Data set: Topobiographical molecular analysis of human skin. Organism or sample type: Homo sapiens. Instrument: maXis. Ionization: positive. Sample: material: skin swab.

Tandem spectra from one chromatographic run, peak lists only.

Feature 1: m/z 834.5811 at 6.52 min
109.0963 : 44
217.1595 : 43
271.2664 : 66
353.2110 : 66
407.3504 : 52
436.2346 : 49
531.2529 : 100
532.2655 : 56
627.7864 : 44
677.6104 : 46
817.5837 : 51
818.5987 : 44
819.5894 : 62
831.9809 : 46

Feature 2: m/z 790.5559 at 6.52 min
137.1047 : 38
155.1028 : 30
177.1090 : 59
221.1353 : 51
241.1444 : 30
278.1698 : 29
320.3045 : 28
337.1037 : 37
441.2678 : 41
688.4019 : 28
756.4655 : 30
773.5671 : 100
774.5637 : 65
788.5736 : 73

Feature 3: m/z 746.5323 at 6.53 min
107.0830 : 31
177.1098 : 30
221.1340 : 48
282.8248 : 29
418.1426 : 31
483.3667 : 100
484.3738 : 59
512.9147 : 30
552.5975 : 31
645.9383 : 36
729.5317 : 93
730.5332 : 62
731.5255 : 36
744.5475 : 32

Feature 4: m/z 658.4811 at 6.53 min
105.0327 : 38
135.0799 : 32
163.0743 : 46
191.1099 : 31
221.1334 : 36
227.2325 : 51
254.0877 : 36
265.1627 : 43
597.4706 : 32
639.4389 : 49
640.4813 : 35
641.4791 : 100
642.4869 : 57
656.4969 : 51

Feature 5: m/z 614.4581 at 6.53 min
123.1152 : 24
133.0832 : 27
134.0867 : 25
221.1392 : 19
315.2831 : 24
337.1094 : 22
365.1320 : 22
415.2508 : 31
595.4449 : 35
596.4338 : 23
597.4531 : 100
598.4655 : 25
599.4570 : 34
612.4650 : 29

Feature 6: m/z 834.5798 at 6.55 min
177.1099 : 34
203.1760 : 20
205.0991 : 18
246.1173 : 18
309.1906 : 24
371.2164 : 18
427.1462 : 42
466.1977 : 18
505.2751 : 22
582.2653 : 18
627.3027 : 28
817.5832 : 100
818.5874 : 43
819.5992 : 26

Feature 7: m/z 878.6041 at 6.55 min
91.0517 : 46
113.1345 : 43
133.0835 : 98
144.0795 : 52
147.0852 : 48
209.0098 : 44
221.1352 : 44
310.1178 : 46
341.2265 : 44
387.1778 : 44
539.3556 : 48
712.2451 : 44
861.6110 : 100
862.6233 : 57

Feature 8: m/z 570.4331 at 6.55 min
105.0334 : 18
133.0842 : 32
177.1087 : 48
221.1345 : 14
227.2372 : 17
261.1729 : 17
265.1635 : 22
283.1769 : 15
327.1998 : 15
331.2149 : 14
371.2247 : 44
553.4262 : 100
554.4297 : 21
568.4332 : 33

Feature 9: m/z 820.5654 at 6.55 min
108.0831 : 24
117.0976 : 30
133.0842 : 52
177.1098 : 35
221.1364 : 50
265.1605 : 37
309.1922 : 38
359.3161 : 25
487.1050 : 24
617.3832 : 39
803.5690 : 90
804.5754 : 44
817.5865 : 100
818.5928 : 31

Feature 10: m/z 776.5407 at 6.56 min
133.0835 : 40
134.0881 : 21
169.1930 : 22
221.1363 : 39
265.1593 : 30
301.2707 : 43
315.2867 : 24
316.2856 : 20
355.2122 : 25
759.5441 : 100
760.5518 : 34
761.5638 : 29
773.5607 : 58
774.5597 : 26

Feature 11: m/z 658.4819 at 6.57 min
105.0306 : 26
117.0890 : 33
133.0820 : 33
163.0739 : 27
177.1077 : 40
221.1342 : 27
337.1008 : 25
365.1327 : 71
397.2441 : 27
459.2776 : 34
597.4475 : 28
639.4337 : 37
641.4802 : 100
642.4849 : 61

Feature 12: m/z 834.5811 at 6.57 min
89.0575 : 41
121.0984 : 32
177.1123 : 75
271.2564 : 50
319.1917 : 33
427.1482 : 67
433.0633 : 32
515.3036 : 33
564.6785 : 49
621.8075 : 36
627.9702 : 33
660.9455 : 33
817.5825 : 100
832.5919 : 49

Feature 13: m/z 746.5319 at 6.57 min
89.0605 : 9
118.1002 : 9
133.0851 : 21
135.1053 : 8
173.0734 : 8
309.1896 : 9
311.1985 : 10
428.1537 : 15
465.9016 : 9
605.9283 : 11
729.5338 : 100
730.5369 : 35
731.5463 : 13
744.5435 : 15

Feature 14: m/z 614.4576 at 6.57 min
133.0863 : 23
177.0877 : 12
177.1100 : 12
221.1373 : 29
271.2617 : 10
309.1916 : 14
318.2050 : 12
337.1005 : 21
415.2529 : 25
509.3911 : 15
553.4254 : 14
597.4562 : 100
598.4581 : 42
612.4704 : 14

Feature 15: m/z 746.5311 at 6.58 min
105.0660 : 12
133.0853 : 23
177.1104 : 29
309.1909 : 17
315.2856 : 12
353.2181 : 15
365.1227 : 11
407.1894 : 11
465.3695 : 18
547.3336 : 33
711.4493 : 15
729.5323 : 100
730.5363 : 56
731.5377 : 23

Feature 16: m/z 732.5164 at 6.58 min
133.0846 : 39
177.1085 : 45
221.1344 : 23
271.2588 : 34
309.1882 : 29
315.2872 : 30
547.3365 : 24
548.3329 : 27
715.5172 : 100
716.5234 : 53
717.5311 : 30
729.5271 : 61
730.5358 : 25
730.5722 : 26

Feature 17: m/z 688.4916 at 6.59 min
133.0843 : 60
177.1113 : 59
221.1362 : 22
222.1370 : 14
257.2463 : 33
265.1596 : 20
301.2691 : 24
309.1895 : 16
353.2146 : 20
671.4913 : 100
672.4965 : 48
673.5030 : 17
685.5038 : 28
686.5164 : 27

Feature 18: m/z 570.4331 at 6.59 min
133.0848 : 21
177.1091 : 33
199.1221 : 8
221.1360 : 14
261.1054 : 7
265.1645 : 16
271.2609 : 18
315.2880 : 11
365.1364 : 7
371.2256 : 19
549.3292 : 7
552.4067 : 7
553.4271 : 100
554.4355 : 36

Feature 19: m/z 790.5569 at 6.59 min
108.0789 : 25
133.0801 : 33
177.1152 : 33
221.1361 : 22
315.2875 : 27
350.1942 : 38
382.2603 : 23
397.2427 : 29
484.9572 : 23
503.3239 : 22
549.9379 : 22
773.5606 : 100
774.5586 : 71
775.5619 : 25

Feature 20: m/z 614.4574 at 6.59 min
133.0849 : 14
177.0850 : 22
189.0383 : 16
207.0531 : 17
271.2657 : 15
283.1676 : 11
337.1064 : 25
365.1356 : 17
415.2515 : 21
518.3718 : 13
597.4579 : 100
598.4566 : 36
599.4792 : 15
612.4576 : 18

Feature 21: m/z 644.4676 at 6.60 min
133.0367 : 22
149.0053 : 15
177.0474 : 23
178.0487 : 10
221.0556 : 24
257.1544 : 11
301.1653 : 21
353.0933 : 11
459.1129 : 16
627.2420 : 100
628.2484 : 46
629.2512 : 11
641.2448 : 16
642.2567 : 16

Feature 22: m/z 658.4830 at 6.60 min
133.0382 : 15
163.0136 : 9
177.0467 : 8
221.0590 : 9
271.1625 : 9
315.1764 : 9
316.1753 : 6
365.0012 : 8
459.1104 : 24
460.1206 : 7
561.1980 : 18
641.2533 : 100
642.2552 : 48
643.2609 : 7

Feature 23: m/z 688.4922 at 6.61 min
117.0506 : 29
133.0346 : 42
177.0447 : 40
219.0439 : 35
221.0574 : 56
265.0703 : 31
301.1611 : 64
365.0071 : 43
393.1649 : 35
629.0328 : 31
671.2526 : 100
672.2592 : 39
685.2569 : 48
686.2773 : 44

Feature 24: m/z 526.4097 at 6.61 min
133.0367 : 27
177.0471 : 23
199.0534 : 10
221.0604 : 20
239.0618 : 14
243.0692 : 12
271.1615 : 13
315.1793 : 12
327.0831 : 76
507.1837 : 14
509.1689 : 10
509.2237 : 100
510.2255 : 35
523.9912 : 11

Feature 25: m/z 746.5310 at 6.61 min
133.0370 : 32
177.0486 : 12
221.0534 : 12
271.1654 : 30
315.1747 : 15
366.0071 : 9
428.0007 : 11
518.0664 : 10
547.1422 : 14
557.6976 : 11
560.3907 : 10
727.2480 : 12
729.2744 : 100
730.2811 : 47

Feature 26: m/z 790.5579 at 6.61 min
111.0279 : 16
131.0211 : 19
133.0377 : 46
177.0462 : 22
210.9979 : 13
243.0644 : 13
265.0693 : 19
289.7393 : 15
315.1709 : 15
397.1016 : 19
430.7120 : 13
585.3578 : 14
773.2855 : 100
774.2836 : 35

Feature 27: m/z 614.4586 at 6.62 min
132.9891 : 16
173.0298 : 8
176.9846 : 13
220.9815 : 13
264.9748 : 10
308.9701 : 5
315.0628 : 9
326.9630 : 5
414.9552 : 14
415.9598 : 6
597.0316 : 100
598.0341 : 42
599.0342 : 8
612.0286 : 5

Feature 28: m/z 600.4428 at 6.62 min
132.9905 : 21
176.9849 : 18
220.9788 : 14
257.0607 : 11
264.9748 : 6
301.0565 : 11
364.8767 : 12
371.9645 : 6
414.9547 : 18
495.0314 : 6
583.0260 : 100
584.0300 : 34
597.0352 : 6
598.0399 : 13

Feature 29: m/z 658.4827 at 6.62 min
132.9904 : 26
176.9844 : 10
264.9746 : 15
271.0659 : 10
315.0584 : 12
364.8759 : 14
458.9527 : 17
560.9971 : 64
561.9996 : 20
576.9528 : 11
641.0262 : 100
642.0346 : 25
643.0303 : 16
656.8541 : 13

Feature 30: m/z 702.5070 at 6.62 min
104.9585 : 22
132.9920 : 16
162.9594 : 51
176.9855 : 17
264.9765 : 21
315.0634 : 24
342.9062 : 23
364.8771 : 57
502.9422 : 17
503.9578 : 21
604.9932 : 42
685.0245 : 100
686.0237 : 36
687.0213 : 17

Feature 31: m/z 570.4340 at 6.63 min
132.9897 : 9
133.9976 : 4
176.9849 : 14
220.9784 : 12
264.9771 : 8
271.0676 : 6
272.0751 : 4
308.9700 : 7
315.0639 : 6
370.9628 : 28
371.9621 : 8
553.0366 : 100
554.0389 : 24
555.0397 : 5

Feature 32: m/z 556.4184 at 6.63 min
117.0055 : 6
132.9897 : 20
162.9577 : 6
176.9844 : 20
220.9801 : 12
257.0613 : 16
264.9747 : 7
301.0571 : 11
370.9629 : 35
371.9622 : 8
539.0308 : 100
540.0352 : 34
541.0338 : 8
554.0673 : 7

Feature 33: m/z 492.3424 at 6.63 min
132.9905 : 36
384.4578 : 15
392.4699 : 30
392.9662 : 14
474.9991 : 11
475.4988 : 10
483.5038 : 100
484.0087 : 57
484.5101 : 11
485.0074 : 13
485.9802 : 29
486.4809 : 27
488.9660 : 12
490.0177 : 10

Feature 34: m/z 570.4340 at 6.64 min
132.9903 : 20
176.9846 : 14
220.9787 : 15
227.0728 : 5
271.0711 : 6
272.0768 : 5
308.9692 : 5
315.0644 : 14
370.9628 : 27
371.9624 : 8
509.0399 : 6
553.0368 : 100
554.0393 : 43
555.0418 : 9

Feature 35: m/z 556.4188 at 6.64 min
132.9892 : 21
176.9845 : 15
200.9666 : 10
220.9789 : 12
257.0605 : 14
258.0634 : 9
264.9746 : 7
301.0585 : 14
352.9647 : 7
370.9607 : 25
539.0313 : 100
540.0332 : 32
553.0399 : 9
554.0724 : 13

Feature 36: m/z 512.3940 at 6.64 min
132.9905 : 14
176.9844 : 11
220.9802 : 9
238.9742 : 6
257.0630 : 12
264.9780 : 7
301.0583 : 9
326.9668 : 18
327.9718 : 7
414.4646 : 5
451.0439 : 4
495.0359 : 100
496.0365 : 23
497.0404 : 8

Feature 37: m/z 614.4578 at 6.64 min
117.0093 : 6
132.9896 : 19
173.0318 : 8
176.9858 : 13
220.9788 : 12
264.9736 : 8
308.9666 : 8
336.8622 : 8
414.9567 : 20
415.9609 : 7
524.4576 : 7
553.0278 : 7
597.0319 : 100
598.0321 : 34

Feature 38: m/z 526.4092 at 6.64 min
132.9902 : 10
176.9850 : 9
220.9791 : 7
271.0689 : 6
315.0647 : 5
316.0665 : 4
326.9681 : 38
327.9697 : 7
509.0427 : 100
510.0444 : 31
511.0502 : 9

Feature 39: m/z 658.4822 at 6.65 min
132.9875 : 17
176.9840 : 19
220.9788 : 15
264.9747 : 12
308.9656 : 12
315.0643 : 18
316.0679 : 14
440.9513 : 10
458.9538 : 24
459.9523 : 10
560.9929 : 19
641.0272 : 100
642.0333 : 61
643.0323 : 15

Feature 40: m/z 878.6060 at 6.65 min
117.0052 : 34
132.9885 : 72
162.9964 : 22
176.9803 : 22
205.0107 : 25
220.9784 : 42
264.9742 : 30
310.9836 : 23
315.0659 : 58
362.9056 : 21
364.8803 : 32
422.9480 : 22
861.0018 : 100
862.0118 : 92

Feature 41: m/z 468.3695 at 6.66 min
132.9902 : 35
176.9851 : 20
213.0684 : 4
220.9792 : 8
257.0630 : 13
282.9731 : 29
283.9738 : 9
301.0578 : 9
361.9620 : 5
451.0406 : 100
452.0426 : 22
453.0475 : 6

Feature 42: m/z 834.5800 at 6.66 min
117.0052 : 13
132.9883 : 28
174.9719 : 17
220.9846 : 16
308.9698 : 13
315.0680 : 16
364.8697 : 17
365.8687 : 13
380.9922 : 16
491.0448 : 15
634.9363 : 17
817.0101 : 100
818.0078 : 66
832.8874 : 19

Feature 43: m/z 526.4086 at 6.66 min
132.9902 : 18
176.9832 : 15
183.0794 : 5
220.9815 : 4
271.0710 : 9
308.9630 : 6
315.0650 : 10
326.9699 : 36
327.9690 : 7
465.0467 : 4
507.0118 : 4
509.0414 : 100
510.0437 : 26
511.0536 : 5

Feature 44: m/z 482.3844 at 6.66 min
132.9899 : 15
176.9851 : 18
220.9823 : 6
264.9718 : 6
271.0692 : 10
282.9728 : 39
283.9745 : 8
421.0476 : 4
465.0475 : 100
466.0482 : 26
467.0516 : 5
480.8740 : 5

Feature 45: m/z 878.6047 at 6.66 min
132.9911 : 26
145.0024 : 20
226.9595 : 28
236.9721 : 20
264.9672 : 20
330.9600 : 20
396.9563 : 24
440.9629 : 20
678.9310 : 24
780.9808 : 29
781.9791 : 21
861.0092 : 100
862.0073 : 67
863.0070 : 24

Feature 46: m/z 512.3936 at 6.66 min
132.9903 : 32
133.9922 : 14
176.9835 : 18
220.9770 : 16
242.9804 : 13
257.0591 : 13
326.9671 : 24
405.9568 : 15
414.4640 : 13
495.0359 : 100
496.0371 : 28
505.5011 : 18
509.0439 : 23
510.0728 : 35

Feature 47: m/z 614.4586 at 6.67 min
132.9909 : 13
176.9823 : 13
183.0796 : 10
220.9796 : 12
227.0757 : 10
271.0702 : 10
315.0668 : 15
336.8638 : 8
370.9539 : 7
414.9584 : 29
597.0314 : 100
598.0366 : 47
599.0352 : 10
600.0425 : 8

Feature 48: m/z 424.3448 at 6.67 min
133.0369 : 26
151.0402 : 4
169.1339 : 4
177.0479 : 19
213.1453 : 4
239.0629 : 30
240.0650 : 8
257.1555 : 7
301.1638 : 6
318.0815 : 6
363.1802 : 6
407.1911 : 100
408.1939 : 24
409.1953 : 5

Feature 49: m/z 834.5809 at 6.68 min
117.0455 : 12
133.0377 : 21
221.0590 : 19
309.0814 : 19
353.0876 : 16
441.1088 : 16
530.1309 : 12
585.7436 : 14
737.2424 : 15
738.2430 : 24
739.2392 : 13
817.2957 : 100
818.3010 : 30
819.2967 : 17

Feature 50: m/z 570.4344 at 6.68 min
133.0361 : 20
177.0473 : 22
183.1445 : 10
221.0585 : 17
265.0680 : 8
271.1615 : 6
297.1315 : 6
315.1746 : 7
327.0800 : 5
353.0901 : 5
371.0941 : 37
372.0923 : 6
553.2332 : 100
554.2352 : 37

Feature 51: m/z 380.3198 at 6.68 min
133.0371 : 28
134.0361 : 4
151.0396 : 12
169.1325 : 11
177.0497 : 25
195.0521 : 52
196.0538 : 14
257.1546 : 12
319.1728 : 4
363.1809 : 100
364.1831 : 19
365.1831 : 8

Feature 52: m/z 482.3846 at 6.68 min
133.0367 : 19
141.0644 : 5
177.0479 : 21
221.0574 : 4
239.0642 : 5
271.1637 : 6
283.0731 : 68
284.0753 : 14
315.1740 : 8
465.2113 : 100
466.2127 : 32

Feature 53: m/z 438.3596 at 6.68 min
127.1035 : 8
133.0367 : 30
141.0644 : 6
151.0387 : 6
177.0468 : 11
183.1408 : 7
221.0602 : 9
239.0626 : 66
240.0659 : 11
271.1635 : 6
315.1700 : 6
421.2006 : 100
422.2038 : 25
423.2054 : 8

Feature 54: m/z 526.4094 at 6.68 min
133.0381 : 15
177.0483 : 16
178.0525 : 6
183.1448 : 9
221.0582 : 10
265.0680 : 5
266.0674 : 4
271.1660 : 5
315.1769 : 5
327.0838 : 58
328.0872 : 6
509.2212 : 100
510.2253 : 29
511.2266 : 12

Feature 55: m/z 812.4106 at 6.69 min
105.0322 : 24
111.0431 : 29
129.0532 : 14
177.0896 : 100
201.1105 : 40
273.1675 : 36
377.1941 : 40
401.2158 : 35
473.2723 : 19
577.2977 : 22
601.3210 : 31
777.4043 : 19
795.4158 : 22
796.4180 : 14

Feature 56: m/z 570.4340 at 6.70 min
133.0852 : 16
177.1107 : 13
183.2096 : 5
221.1373 : 9
265.1627 : 6
271.2607 : 6
315.2851 : 6
371.2262 : 32
372.2269 : 11
509.4031 : 4
553.4282 : 100
554.4323 : 38
555.4384 : 7

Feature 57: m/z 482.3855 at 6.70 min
133.0835 : 23
177.1103 : 12
183.2079 : 6
239.1463 : 5
271.2640 : 8
283.1729 : 63
284.1777 : 6
315.2873 : 5
421.3463 : 5
465.3776 : 100
466.3793 : 31
467.3844 : 15

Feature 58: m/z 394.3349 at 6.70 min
123.0425 : 8
133.0846 : 23
151.0944 : 7
177.0899 : 15
177.1088 : 19
178.1185 : 7
195.1209 : 99
196.1236 : 9
201.1110 : 7
205.0765 : 6
255.2126 : 6
273.1672 : 8
377.3241 : 100
378.3267 : 22

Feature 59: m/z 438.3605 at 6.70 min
127.1469 : 5
133.0846 : 25
141.1604 : 4
177.1099 : 16
183.2081 : 5
221.1397 : 5
239.1481 : 84
240.1484 : 9
241.1546 : 4
271.2646 : 5
315.2900 : 5
421.3498 : 100
422.3543 : 28
423.3551 : 6

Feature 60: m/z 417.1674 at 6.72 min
101.0232 : 32
104.9939 : 86
111.0039 : 33
122.9966 : 31
129.0063 : 28
177.0273 : 84
239.0657 : 20
256.9740 : 67
274.9786 : 100
280.0569 : 19
318.0810 : 28
360.9767 : 22
379.9714 : 20
415.1348 : 25
